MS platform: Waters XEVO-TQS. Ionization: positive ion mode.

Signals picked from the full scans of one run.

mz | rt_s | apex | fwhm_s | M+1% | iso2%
162.457 | 489 | 1.8e7 | 133 | - | -
74.770 | 489 | 1.3e7 | 265 | - | -
148.824 | 489 | 1.3e7 | 84 | - | -
180.698 | 489 | 7.2e6 | 93 | - | -
163.929 | 489 | 6.7e6 | 108 | - | -
313.061 | 489 | 6.3e6 | 32 | - | -
312.677 | 489 | 5.9e6 | 33 | - | -
312.869 | 489 | 5.6e6 | 26 | - | -
180.442 | 489 | 5.4e6 | 90 | - | -
90.963 | 489 | 4.7e6 | 32 | - | -
388.395 | 489 | 4.4e6 | 24 | - | -
326.822 | 489 | 4.0e6 | 28 | - | -
326.566 | 489 | 4.0e6 | 23 | - | -
163.033 | 490 | 2.2e7 | 117 | - | -
162.521 | 490 | 1.9e7 | 180 | - | -
163.353 | 490 | 7.0e6 | 51 | - | -
149.272 | 490 | 6.0e6 | 104 | - | -
90.899 | 490 | 4.8e6 | 36 | - | -
312.549 | 490 | 4.6e6 | 38 | - | -
398.828 | 490 | 4.0e6 | 15 | - | -
398.956 | 490 | 3.9e6 | 19 | - | -
312.485 | 490 | 3.9e6 | 25 | - | -
162.969 | 491 | 2.2e7 | 149 | - | -
162.841 | 491 | 2.1e7 | 150 | - | -
162.393 | 491 | 1.5e7 | 147 | - | -
146.968 | 491 | 9.9e6 | 160 | - | -
181.018 | 491 | 8.8e6 | 58 | - | -
146.392 | 491 | 6.1e6 | 76 | - | -
164.185 | 491 | 5.7e6 | 102 | - | -
150.232 | 491 | 4.8e6 | 77 | - | -
131.351 | 491 | 4.7e6 | 56 | - | -
90.579 | 491 | 4.5e6 | 25 | - | -
180.378 | 491 | 4.5e6 | 48 | - | -
75.154 | 492 | 1.2e7 | 188 | - | -
148.504 | 492 | 1.1e7 | 63 | - | -
74.514 | 492 | 1.0e7 | 246 | - | -
405.612 | 492 | 6.9e6 | 37 | - | -
175.258 | 492 | 6.3e6 | 94 | - | -
138.839 | 492 | 5.9e6 | 87 | - | -
138.775 | 492 | 5.4e6 | 147 | - | -
150.168 | 492 | 5.1e6 | 146 | - | -
217.117 | 492 | 5.0e6 | 34 | - | -
312.613 | 492 | 4.9e6 | 39 | - | -
288.675 | 492 | 4.5e6 | 18 | - | -
119.702 | 492 | 4.1e6 | 76 | - | -
148.952 | 493 | 1.3e7 | 50 | - | -
149.080 | 493 | 1.2e7 | 105 | - | -
130.326 | 493 | 1.1e7 | 193 | - | -
180.890 | 493 | 7.7e6 | 63 | - | -
90.771 | 493 | 5.3e6 | 32 | - | -
121.174 | 493 | 4.5e6 | 148 | - | -
121.238 | 493 | 4.4e6 | 27 | - | -
122.006 | 493 | 4.4e6 | 7 | - | -
91.219 | 493 | 3.9e6 | 30 | - | -
148.440 | 494 | 1.1e7 | 100 | - | -
312.805 | 494 | 6.4e6 | 33 | - | -
91.091 | 494 | 4.9e6 | 29 | - | -
334.823 | 494 | 4.5e6 | 10 | - | -
300.708 | 494 | 3.9e6 | 16 | - | -
181.082 | 495 | 9.2e6 | 28 | - | -
180.826 | 495 | 8.7e6 | 103 | - | -
189.915 | 495 | 4.6e6 | 57 | - | -
216.797 | 495 | 4.3e6 | 85 | - | -
181.275 | 495 | 4.1e6 | 34 | - | -
257.057 | 495 | 4.0e6 | 6 | - | -
146.712 | 496 | 1.1e7 | 205 | - | -
312.997 | 496 | 5.8e6 | 36 | - | -
120.662 | 496 | 5.6e6 | 100 | - | -
313.125 | 496 | 5.0e6 | 27 | - | -
190.043 | 496 | 4.2e6 | 48 | - | -
194.972 | 496 | 4.1e6 | 33 | - | -
398.764 | 496 | 4.1e6 | 23 | - | -
147.032 | 497 | 9.5e6 | 144 | - | -
399.020 | 497 | 4.0e6 | 21 | - | -
226.654 | 498 | 4.0e6 | 8 | - | -
148.568 | 499 | 1.1e7 | 110 | - | -
180.570 | 499 | 6.6e6 | 105 | - | -
312.741 | 499 | 5.8e6 | 37 | - | -
146.904 | 500 | 1.0e7 | 203 | - | -
147.160 | 500 | 9.3e6 | 173 | - | -
181.146 | 500 | 7.4e6 | 39 | - | -
181.211 | 500 | 6.6e6 | 48 | - | -
142.999 | 500 | 4.2e6 | 8 | - | -
131.094 | 501 | 2.3e7 | 248 | - | -
146.584 | 501 | 9.6e6 | 199 | - | -
146.456 | 501 | 7.9e6 | 175 | - | -
120.470 | 501 | 4.0e6 | 40 | - | -
162.713 | 502 | 2.1e7 | 159 | - | -
148.696 | 502 | 1.1e7 | 61 | - | -
120.982 | 502 | 5.6e6 | 95 | - | -
121.110 | 502 | 5.2e6 | 142 | - | -
138.711 | 502 | 5.0e6 | 149 | - | -
191.195 | 503 | 1.0e7 | 298 | - | -
149.912 | 503 | 5.9e6 | 119 | - | -
148.312 | 503 | 4.0e6 | 36 | - | -
175.130 | 504 | 8.6e6 | 159 | - | -
191.643 | 504 | 4.2e6 | 41 | - | -
189.787 | 504 | 3.9e6 | 75 | - | -
149.336 | 506 | 4.0e6 | 42 | - | -
149.208 | 507 | 9.3e6 | 58 | - | -
